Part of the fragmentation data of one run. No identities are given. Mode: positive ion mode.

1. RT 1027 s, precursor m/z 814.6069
#m/e Abund
631.4705 10000
146.9821 3760
609.4894 2092
755.4628 1476
184.0737 1248
513.2404 433

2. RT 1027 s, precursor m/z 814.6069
#m/e Abund
755.4749 10000
756.5594 2637
629.5637 1654
631.4996 971

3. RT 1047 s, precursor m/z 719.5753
#m/e Abund
184.0590 10000
701.6816 1702
595.5703 1504

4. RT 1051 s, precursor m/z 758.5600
#m/e Abund
184.0324 10000
185.0440 2156
186.0199 455

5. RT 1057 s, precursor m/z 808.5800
#m/e Abund
184.0270 10000
748.5727 7930
747.6406 1663
185.0405 1559
749.5330 1486
624.5602 671

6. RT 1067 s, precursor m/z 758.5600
#m/e Abund
184.0750 10000
185.0470 2275
186.0303 667

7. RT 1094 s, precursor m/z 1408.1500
#m/e Abund
704.5853 10000
703.7213 8965
887.6725 8047
886.7551 5693
705.5197 2172
888.6040 2047
718.6554 409

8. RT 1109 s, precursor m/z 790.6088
#m/e Abund
732.6230 10000
184.0604 2913
649.5530 1036

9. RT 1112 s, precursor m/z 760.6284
#m/e Abund
577.5641 10000
184.0738 4419
701.5574 3787
146.9822 1041
185.0774 1027

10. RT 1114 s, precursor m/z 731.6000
#m/e Abund
184.0737 10000
185.0773 2620
186.0780 1055

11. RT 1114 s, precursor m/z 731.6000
#m/e Abund
184.0590 10000
185.0673 2776
713.6581 1597
186.0420 1191

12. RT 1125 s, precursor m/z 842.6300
#m/e Abund
621.4863 10000
184.0737 8491
745.4796 4824
820.5158 4465
599.5062 2844
804.5451 2842
146.9824 2808
526.3311 2583
659.5043 2578
624.2979 2455

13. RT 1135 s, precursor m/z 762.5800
#m/e Abund
184.0738 10000
186.0782 4492
185.0774 4224
187.0817 942
125.0001 492

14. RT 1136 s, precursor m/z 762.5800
#m/e Abund
184.0525 10000
185.0580 4854
186.0457 4473
187.0308 945

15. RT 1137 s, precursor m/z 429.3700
#m/e Abund
165.1181 10000
411.3998 2776
401.4012 2277
205.1302 2156
163.1660 1769
219.1285 897
175.1387 688
191.1191 632
303.2673 501
177.1148 456

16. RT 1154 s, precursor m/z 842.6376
#m/e Abund
659.5016 10000
184.0736 4089
146.9818 3232
637.5168 1975
783.4973 1443

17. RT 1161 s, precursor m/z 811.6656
#m/e Abund
184.0705 10000
753.7339 9199
185.1000 1641
186.0429 638
752.7855 435

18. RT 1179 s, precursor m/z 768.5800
#m/e Abund
184.1121 10000
185.0804 1895
527.4230 845
526.4406 443

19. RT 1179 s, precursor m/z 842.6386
#m/e Abund
184.0737 10000
659.5311 1202
783.5243 1186
146.9819 627

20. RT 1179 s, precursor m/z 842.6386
#m/e Abund
783.5832 10000
784.6274 8247
782.5475 1393
184.0236 1224

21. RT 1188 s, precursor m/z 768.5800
#m/e Abund
184.0549 10000
185.0156 1182
709.5499 1176
627.5773 460
527.4407 407

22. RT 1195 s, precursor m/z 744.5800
#m/e Abund
184.0861 10000
185.0421 1865
503.4203 558

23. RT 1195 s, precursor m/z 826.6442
#m/e Abund
184.0738 10000
279.1495 1888
464.3536 1055
102.9683 729
224.2373 726
486.3381 695
233.9848 692
407.2630 679
214.2274 677
647.3333 668

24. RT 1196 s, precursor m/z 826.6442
#m/e Abund
767.7413 10000
768.7593 6201
279.2027 2698
643.7337 1818
766.6724 1781
809.6967 1717
464.4188 1689
184.0856 1576
808.7721 1374
280.1990 969

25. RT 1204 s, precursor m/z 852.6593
#m/e Abund
794.6152 10000
793.5134 7324
792.5343 2515
834.9763 1852
735.6801 1323
833.8138 1221
279.0981 1088
490.3771 1044
283.3303 1022
669.4938 900

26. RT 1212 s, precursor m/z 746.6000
#m/e Abund
184.0782 10000
703.5195 6216
185.0472 2256
605.6211 1049
186.0307 721
623.4833 532

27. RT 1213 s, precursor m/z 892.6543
#m/e Abund
834.6964 10000
761.6996 3113
833.6897 703
760.7891 567
874.8271 549

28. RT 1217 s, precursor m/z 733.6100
#m/e Abund
184.0736 10000
185.0773 2358
186.0779 1041

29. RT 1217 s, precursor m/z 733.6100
#m/e Abund
184.0535 10000
185.0625 2786
715.6794 1720
186.0535 925

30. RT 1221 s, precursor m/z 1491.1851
#m/e Abund
943.6853 10000
944.6600 10000
760.6475 7329
761.6320 6182
731.6576 5840
732.6418 4512
774.6356 910
775.6500 729

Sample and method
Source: Homo sapiens
Acquired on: LTQ Velos ETD
Material: blood plasma
Method: LC-MS/MS lipidomics positive mode
Clinical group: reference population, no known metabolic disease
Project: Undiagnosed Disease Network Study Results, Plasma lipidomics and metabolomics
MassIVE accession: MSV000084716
